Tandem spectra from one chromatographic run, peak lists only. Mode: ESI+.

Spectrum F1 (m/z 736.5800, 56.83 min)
VS [above 70% of base peak] | 184.0734
M [10-30%] | 185.0771, 186.0778
W [below 10%] | 125.0000

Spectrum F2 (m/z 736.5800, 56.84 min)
VS [above 70% of base peak] | 184.0307
M [10-30%] | 185.0420, 185.9918

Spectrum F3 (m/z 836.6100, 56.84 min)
VS [above 70% of base peak] | 184.0099, 651.5834
M [10-30%] | 776.6160
W [below 10%] | 341.0453, 354.9856, 356.0168, 357.1056, 371.1126, 372.1177, 373.1746, 429.0835, 430.1199, 431.1713, 445.1714, 446.1080, 447.0710, 777.5858, 778.6517

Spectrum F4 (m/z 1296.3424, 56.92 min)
VS [above 70% of base peak] | 1280.2756
S [30-70%] | 637.0818, 659.3326, 685.4430, 980.9072, 1047.1058, 1052.1128, 1087.9915, 1127.2368, 1208.7949, 1211.1619, 1240.0388, 1242.0797, 1251.9967
M [10-30%] | 450.0969, 464.0358, 583.2177, 1207.8263

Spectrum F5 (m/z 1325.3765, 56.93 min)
VS [above 70% of base peak] | 371.1091
S [30-70%] | 355.1168, 356.1175, 372.2531, 429.1508, 445.1967
M [10-30%] | 281.0217, 325.0930, 327.0281, 341.1831, 341.9936, 357.0772, 430.1971, 446.1822, 447.2087, 519.1537, 520.1440, 1308.0778

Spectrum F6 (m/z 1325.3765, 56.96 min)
VS [above 70% of base peak] | 355.1576
S [30-70%] | 341.0614, 371.1888, 429.1738, 430.1664, 445.0880
M [10-30%] | 281.0402, 282.2127, 325.0340, 341.9899, 356.1235, 372.0975, 446.1564, 503.2163, 670.6688
W [below 10%] | 266.9962, 657.5931, 1307.2515

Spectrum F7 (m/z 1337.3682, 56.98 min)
VS [above 70% of base peak] | 1278.1017
S [30-70%] | 444.4075, 659.2310, 729.6383, 833.8494, 858.7595, 869.9766, 961.9044, 1132.8190, 1140.7513, 1147.6591, 1282.7485
M [10-30%] | 789.4054, 832.9829, 1030.9420, 1193.8358, 1244.5769, 1320.5985

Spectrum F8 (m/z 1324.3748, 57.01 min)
VS [above 70% of base peak] | 355.1196, 371.0624, 429.1832, 445.1409
S [30-70%] | 281.0167, 340.9571
M [10-30%] | 324.2625, 325.0361, 327.0759, 519.3536, 794.7755
W [below 10%] | 266.9718, 415.1903, 711.6606, 734.6470, 1145.0542, 1207.8535, 1262.7272

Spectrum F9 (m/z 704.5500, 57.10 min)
VS [above 70% of base peak] | 365.2638
S [30-70%] | 364.2818, 366.2823, 686.5827
M [10-30%] | 339.2962, 340.3054, 341.2829, 391.2757, 392.2663
W [below 10%] | 184.0496, 314.2796, 390.2758, 563.5679

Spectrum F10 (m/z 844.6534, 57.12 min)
VS [above 70% of base peak] | 659.6841
S [30-70%] | 826.6444
M [10-30%] | 184.0458, 503.1118, 703.4889, 784.5062, 785.4651
W [below 10%] | 429.0722, 637.3441, 661.6733, 682.6880, 721.5409, 786.6984, 788.1173, 799.8782, 801.6344, 808.7271, 827.4596

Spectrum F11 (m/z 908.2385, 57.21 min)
VS [above 70% of base peak] | 355.0701
S [30-70%] | 285.0099, 299.0621, 359.0291
M [10-30%] | 149.0452, 223.0637, 225.0431, 281.0515, 305.9808, 341.0179, 429.0896
W [below 10%] | 104.1068, 221.0850, 266.9987, 297.0804, 344.9770, 371.1010, 415.0367

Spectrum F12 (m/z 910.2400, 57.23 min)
VS [above 70% of base peak] | 355.0702
S [30-70%] | 285.0099, 299.0620, 356.0702, 357.0686, 359.0289, 361.0268
M [10-30%] | 149.0447, 223.0627, 225.0442, 281.0515, 282.0533, 283.0197, 286.0088, 287.0065, 305.9804, 341.0186, 342.0196

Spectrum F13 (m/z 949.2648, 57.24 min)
VS [above 70% of base peak] | 787.6687, 809.8199, 931.9144
S [30-70%] | 808.6919, 889.7119, 930.8491
M [10-30%] | 355.2185, 605.5473, 651.7618, 701.0691, 742.1133, 750.5470, 753.8040, 825.9100, 864.8506, 867.7795, 885.9922, 892.7416

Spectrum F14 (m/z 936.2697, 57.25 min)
VS [above 70% of base peak] | 371.0995
S [30-70%] | 355.1201, 429.1182, 445.1496, 729.0621, 876.5388, 917.9592
M [10-30%] | 281.1391, 341.0299, 503.0355, 611.8112, 637.2935, 639.2250, 648.6310, 683.5563, 727.9620, 825.1567, 919.5859

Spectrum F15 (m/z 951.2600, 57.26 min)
VS [above 70% of base peak] | 933.7712
S [30-70%] | 401.1116, 732.6907, 756.3927, 767.8975, 786.0692, 810.9025, 821.1526, 832.7521, 835.7572, 891.9330, 919.9910, 932.8448
M [10-30%] | 640.6396, 728.8365, 752.6067, 831.7100, 843.6432

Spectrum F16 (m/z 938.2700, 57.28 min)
VS [above 70% of base peak] | 756.7458, 920.7889
S [30-70%] | 355.1122, 356.1052, 357.0319, 445.2947, 446.2557, 478.3723, 504.1002, 875.3302, 921.8784
M [10-30%] | 342.1365, 656.6364, 674.7714, 713.4384, 731.4053, 823.9410, 896.3105

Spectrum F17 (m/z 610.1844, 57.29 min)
VS [above 70% of base peak] | 355.0704
S [30-70%] | 221.0847, 285.0102
M [10-30%] | 149.0451, 239.0953, 281.0517, 299.0623, 400.9855
W [below 10%] | 167.0556, 225.0433, 266.9994, 283.2639, 344.9771, 415.0374, 418.9962

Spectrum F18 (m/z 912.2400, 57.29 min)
VS [above 70% of base peak] | 355.0710, 356.0711, 357.0683
S [30-70%] | 149.0444, 184.0739, 285.0100, 287.0070, 299.0621, 343.0161, 358.0678, 359.0327, 361.0265
M [10-30%] | 225.0452, 281.0508, 283.0483, 286.0099, 301.0570, 360.0268

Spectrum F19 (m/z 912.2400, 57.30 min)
VS [above 70% of base peak] | 357.0753, 373.0751, 447.1160
S [30-70%] | 280.9595, 282.0232, 282.9833, 340.9493, 342.9694, 356.0502, 371.0240, 372.1599, 374.1271, 431.0484, 432.0845, 445.2024, 446.1410, 448.1197, 449.1456

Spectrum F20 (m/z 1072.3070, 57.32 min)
VS [above 70% of base peak] | 1038.1676
S [30-70%] | 355.0289
M [10-30%] | 281.0169, 356.0397, 429.0624, 430.0693, 503.1063, 504.0820
W [below 10%] | 266.9426, 281.9876, 340.9777, 371.1547, 372.1699, 445.0645, 446.1222, 577.1157, 1022.1871, 1036.9700

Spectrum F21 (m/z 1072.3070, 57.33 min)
VS [above 70% of base peak] | 1037.0828
S [30-70%] | 355.0081, 429.0266
M [10-30%] | 280.9674, 340.9662, 371.0513, 445.0270, 503.0669
W [below 10%] | 250.8648, 266.9222, 324.9414, 519.1236, 577.0543, 799.2283, 815.1390, 1021.1873, 1035.2357

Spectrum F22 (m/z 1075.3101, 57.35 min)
VS [above 70% of base peak] | 1040.2562
M [10-30%] | 342.0562, 355.0383, 356.1059, 357.0456, 429.1629, 505.0957, 1039.5753
W [below 10%] | 281.0348, 327.0462, 342.9890, 358.1203, 430.1677, 431.0880, 445.3044, 503.2114, 1024.2092, 1038.7539

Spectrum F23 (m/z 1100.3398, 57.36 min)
VS [above 70% of base peak] | 355.1291
S [30-70%] | 281.0447, 356.1620, 429.1154, 430.1516, 504.1904, 1038.4628
M [10-30%] | 266.9812, 341.0957, 342.0487, 371.1528, 372.1871, 445.0192, 446.0996, 503.1252, 577.3196, 799.9825, 1037.7627

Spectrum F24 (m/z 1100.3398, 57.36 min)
VS [above 70% of base peak] | 355.0293
S [30-70%] | 280.9638, 429.1053, 503.1145, 1037.1422
M [10-30%] | 266.9867, 340.9620, 371.1615, 445.1141, 577.1886
W [below 10%] | 250.9653, 264.9858, 325.0257, 414.9242, 519.1417, 741.0745, 815.1776, 1035.6350

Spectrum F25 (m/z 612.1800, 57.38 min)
VS [above 70% of base peak] | 357.0681
S [30-70%] | 355.0704, 356.0710
M [10-30%] | 149.0450, 221.0845, 223.0812, 239.0951, 281.0516, 283.0484, 285.0099, 286.0102, 287.0071, 299.0620, 301.0591, 402.9836, 417.0355
W [below 10%] | 222.0852, 420.9943

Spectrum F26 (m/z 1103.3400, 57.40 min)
VS [above 70% of base peak] | 356.0524, 429.2555, 447.2168, 504.1388, 1040.2522
S [30-70%] | 249.0222, 281.0371, 282.1506, 355.0469, 357.1688, 358.1850, 372.1359, 430.1560, 431.2632, 432.2086, 446.2202, 503.2375, 505.2287

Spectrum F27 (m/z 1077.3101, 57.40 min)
VS [above 70% of base peak] | 1077.2972
S [30-70%] | 1042.1278
W [below 10%] | 281.0269, 283.0747, 355.0734, 356.0656, 357.0384, 358.1025, 429.1879, 430.0681, 431.1081, 432.1433, 448.1463, 503.0937, 505.1152, 506.1314, 507.1538, 1026.2587

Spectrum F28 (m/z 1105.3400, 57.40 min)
VS [above 70% of base peak] | 356.1154, 357.0828, 358.1604, 1042.3661
S [30-70%] | 355.1253, 374.2091, 430.1616, 432.2484, 433.1671, 448.1487, 1041.6143
M [10-30%] | 281.1256, 295.1812, 342.0884, 428.9875, 431.1350, 504.1751, 580.3531

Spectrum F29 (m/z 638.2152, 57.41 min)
VS [above 70% of base peak] | 581.2881
S [30-70%] | 429.1013, 519.1060, 582.2618, 621.3331
M [10-30%] | 355.0335, 620.6565
W [below 10%] | 283.2284, 309.3392, 517.2939, 518.1097, 525.2818, 549.8647, 561.2400, 578.5712, 593.4803, 619.6550, 629.0443

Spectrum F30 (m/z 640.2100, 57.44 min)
VS [above 70% of base peak] | 311.1527, 623.3367
S [30-70%] | 283.2451, 307.3605, 431.1180, 622.6673
M [10-30%] | 284.3021, 313.2992, 355.0777, 356.1832, 357.0416, 384.3648, 507.3173, 521.2324, 577.8245, 580.5787, 593.5558, 621.5568

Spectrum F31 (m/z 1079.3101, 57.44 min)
VS [above 70% of base peak] | 1079.3141
W [below 10%] | 1044.1450

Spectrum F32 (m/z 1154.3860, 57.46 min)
VS [above 70% of base peak] | 1137.4292
S [30-70%] | 356.0812, 588.7533, 1081.2596
M [10-30%] | 282.0399, 710.1808, 808.9354, 811.6790, 909.8997, 1018.6996, 1038.2375, 1060.9935, 1083.2896, 1084.0026, 1096.2717, 1096.9879, 1126.1342
W [below 10%] | 636.4513

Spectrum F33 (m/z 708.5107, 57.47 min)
VS [above 70% of base peak] | 551.3284
S [30-70%] | 495.2660, 607.3912
M [10-30%] | 663.4531
W [below 10%] | 184.0733, 439.2038

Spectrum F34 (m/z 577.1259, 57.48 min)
VS [above 70% of base peak] | 221.0093, 355.0487
S [30-70%] | 280.9874, 415.0346, 489.0472
M [10-30%] | 559.5247
W [below 10%] | 247.2206, 264.1333, 265.2771, 295.1055, 341.1104, 400.9830, 415.7150, 517.4777, 530.7629, 532.2339, 558.6482, 560.4626

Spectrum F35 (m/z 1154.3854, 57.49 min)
VS [above 70% of base peak] | 1094.0566, 1094.9486, 1137.2062
S [30-70%] | 249.0802, 341.0579, 355.0419, 660.4077, 661.5590, 702.8041, 734.7058, 816.9772, 920.8728, 945.3016, 995.8317, 1080.4855, 1092.8512, 1108.3252, 1136.3180

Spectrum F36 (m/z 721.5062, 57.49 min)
VS [above 70% of base peak] | 184.0735
M [10-30%] | 185.0771, 186.0779
W [below 10%] | 196.7722, 229.0833, 305.2612, 349.7217, 387.9451, 439.2040, 490.6868, 495.2510, 559.9694, 688.8009

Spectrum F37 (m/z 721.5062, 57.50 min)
VS [above 70% of base peak] | 184.0129
M [10-30%] | 185.0542, 186.0980, 580.6393, 661.6088, 703.6439
W [below 10%] | 448.4533, 480.4517, 481.3525, 496.3943, 552.6080, 578.5199, 579.5803, 581.6915, 597.6084, 621.5520, 623.4875, 704.8506

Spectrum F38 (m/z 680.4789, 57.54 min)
VS [above 70% of base peak] | 663.5482
S [30-70%] | 662.5211
M [10-30%] | 535.6406, 539.7015, 557.5042, 561.6619, 583.5973, 606.3440, 624.5815, 635.5465, 664.3831
W [below 10%] | 309.3807, 387.9826, 396.2954, 441.3128, 503.2923, 608.5219, 645.5775

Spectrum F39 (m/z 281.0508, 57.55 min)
VS [above 70% of base peak] | 281.0517
M [10-30%] | 265.0202
W [below 10%] | 254.9627, 266.9993

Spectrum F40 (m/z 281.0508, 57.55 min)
VS [above 70% of base peak] | 263.3047
S [30-70%] | 265.0788
M [10-30%] | 123.1284, 217.1934, 221.1595, 245.2425, 264.1098
W [below 10%] | 103.1140, 133.1057, 165.2136, 226.1512, 231.2515, 237.0486, 240.0438, 246.1938, 267.0502

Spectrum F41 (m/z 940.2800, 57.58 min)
VS [above 70% of base peak] | 891.1949
S [30-70%] | 355.1340, 431.0660, 905.3558
M [10-30%] | 252.9357, 357.1217, 371.1672, 373.1362, 429.2326, 430.3263, 447.2624
W [below 10%] | 267.0714, 280.9916, 358.2557, 583.4577, 713.4390, 889.7699, 904.7229

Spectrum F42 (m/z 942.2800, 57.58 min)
VS [above 70% of base peak] | 431.0515
S [30-70%] | 355.2441, 357.1969, 429.1528, 433.4330, 892.8964, 925.0748
M [10-30%] | 362.3587, 446.2700, 519.3465, 577.4744, 653.3928, 756.7103, 758.7698, 891.7119, 907.3282, 914.9128, 923.9530

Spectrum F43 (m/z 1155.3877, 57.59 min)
VS [above 70% of base peak] | 965.1729, 1024.9325
S [30-70%] | 282.1374, 477.1021, 621.1833, 739.6980, 774.1021, 784.3011, 809.7661, 817.2522, 841.9585, 867.7930, 869.7961, 1075.4796, 1114.1525, 1123.8834
M [10-30%] | 996.2158, 1040.2599

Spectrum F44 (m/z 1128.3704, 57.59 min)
VS [above 70% of base peak] | 429.4245, 625.9307, 726.0693
S [30-70%] | 281.8005, 342.1433, 355.1715, 523.4446, 730.3665, 734.6128, 808.5859, 813.5778, 854.6930, 1045.4094, 1084.9576, 1096.9824
M [10-30%] | 269.0572, 967.9153, 1038.1460

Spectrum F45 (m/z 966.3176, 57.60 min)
VS [above 70% of base peak] | 429.0845
S [30-70%] | 355.0559, 889.3481
M [10-30%] | 340.9969, 371.0652, 445.1000, 503.1528, 903.3704
W [below 10%] | 237.0912, 267.0733, 281.1276, 324.9652, 415.0897, 519.3060, 577.3032, 651.2322, 888.6564, 948.0470

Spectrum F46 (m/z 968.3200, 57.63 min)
VS [above 70% of base peak] | 429.2536, 891.2424
S [30-70%] | 355.2131, 357.1293, 430.2380, 431.1698, 905.3066
M [10-30%] | 283.1359, 341.0310, 342.0675, 356.1738, 371.2524, 446.2658, 447.0125, 521.0306, 870.8749, 890.4603
W [below 10%] | 503.1378

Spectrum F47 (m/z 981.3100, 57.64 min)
VS [above 70% of base peak] | 429.1415
S [30-70%] | 504.1480, 924.8611, 965.0693
M [10-30%] | 278.2742, 281.1295, 354.9769, 503.2560, 641.1848, 713.1791, 719.3442, 802.1108, 807.5626, 841.7158, 853.0298, 937.3857, 949.7687, 953.0854

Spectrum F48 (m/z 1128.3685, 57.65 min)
VS [above 70% of base peak] | 1110.7014
S [30-70%] | 355.0833, 773.3384, 921.3384, 1056.7430, 1068.5752, 1069.7291, 1070.4458
M [10-30%] | 415.3007, 429.0306, 542.3271, 716.0338, 791.8932, 796.7423, 808.6520, 1027.0702, 1057.4893, 1098.4908

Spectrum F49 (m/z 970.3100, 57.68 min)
VS [above 70% of base peak] | 431.1638, 893.2898
S [30-70%] | 341.1083, 355.1644, 357.2481
M [10-30%] | 281.0966, 342.0223, 343.0836, 356.0877, 358.1396, 429.2602, 430.1742, 432.1471, 433.3535, 448.1302, 808.6978, 892.4580, 907.4736

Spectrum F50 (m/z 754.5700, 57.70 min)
VS [above 70% of base peak] | 393.2776, 613.5813
S [30-70%] | 392.2906, 394.2787, 736.5977
M [10-30%] | 361.2857, 362.2615, 363.2948, 365.2648
W [below 10%] | 364.2795, 366.2312, 389.3424, 390.3216, 391.3701, 695.5656

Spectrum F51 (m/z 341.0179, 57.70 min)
VS [above 70% of base peak] | 341.0184
S [30-70%] | 324.9874
W [below 10%] | 91.0577

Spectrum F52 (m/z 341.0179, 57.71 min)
VS [above 70% of base peak] | 324.9701
W [below 10%] | 73.1053, 266.1384, 267.2135, 281.2150, 322.3350, 323.3034, 325.7870

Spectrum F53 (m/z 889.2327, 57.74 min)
VS [above 70% of base peak] | 183.9857, 704.6281, 829.6422, 870.8571, 871.8380
S [30-70%] | 429.1438, 654.1626, 682.3516, 703.6711, 782.5743, 801.6708, 802.5486, 828.6215
M [10-30%] | 341.0403, 605.2033, 770.4341, 784.4884, 853.8815

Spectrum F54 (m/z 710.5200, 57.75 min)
VS [above 70% of base peak] | 553.3357
S [30-70%] | 496.2696, 497.2727, 552.3323, 609.3979
M [10-30%] | 292.3001, 495.2666, 608.3947, 665.4603
W [below 10%] | 266.2845, 440.2052, 441.2099, 551.3295

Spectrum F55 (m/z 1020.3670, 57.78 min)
VS [above 70% of base peak] | 1002.8638
S [30-70%] | 672.1282, 685.6665, 711.8093, 736.4885, 858.6498, 861.1964, 884.8762, 963.4668
M [10-30%] | 223.0651, 331.1264, 365.2509, 383.3656, 519.4626, 577.2156, 959.1141, 989.2795, 1001.5629

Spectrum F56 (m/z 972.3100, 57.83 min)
VS [above 70% of base peak] | 357.2204, 431.1861, 895.3291, 909.2954, 954.9630
S [30-70%] | 282.0563, 283.0535, 359.1559, 429.2227, 430.1343, 432.1603, 433.1946, 448.3624, 464.2329, 507.1956, 893.4860, 894.3461, 953.9669

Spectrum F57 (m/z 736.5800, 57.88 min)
VS [above 70% of base peak] | 184.0733
M [10-30%] | 185.0770, 186.0777
W [below 10%] | 736.5694

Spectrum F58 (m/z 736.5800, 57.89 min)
VS [above 70% of base peak] | 184.0443
M [10-30%] | 185.0170, 185.9901
W [below 10%] | 718.5276

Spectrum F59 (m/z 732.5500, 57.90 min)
VS [above 70% of base peak] | 184.0322
M [10-30%] | 591.6025, 634.5930
W [below 10%] | 463.2923, 714.6807

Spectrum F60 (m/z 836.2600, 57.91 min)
VS [above 70% of base peak] | 651.6031
S [30-70%] | 184.0321, 776.6086
M [10-30%] | 355.0445, 356.0523, 357.1639, 371.0854, 373.1194, 431.1186, 445.1354, 447.1596, 652.5565, 777.6227
W [below 10%] | 281.0491, 341.0602, 372.1128, 429.0971, 446.1601

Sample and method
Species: Mus musculus
Acquired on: LTQ Orbitrap Velos
Method: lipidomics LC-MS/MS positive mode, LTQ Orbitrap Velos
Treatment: mock infection (PBS)
Material: lung
Time: 2 days
Study: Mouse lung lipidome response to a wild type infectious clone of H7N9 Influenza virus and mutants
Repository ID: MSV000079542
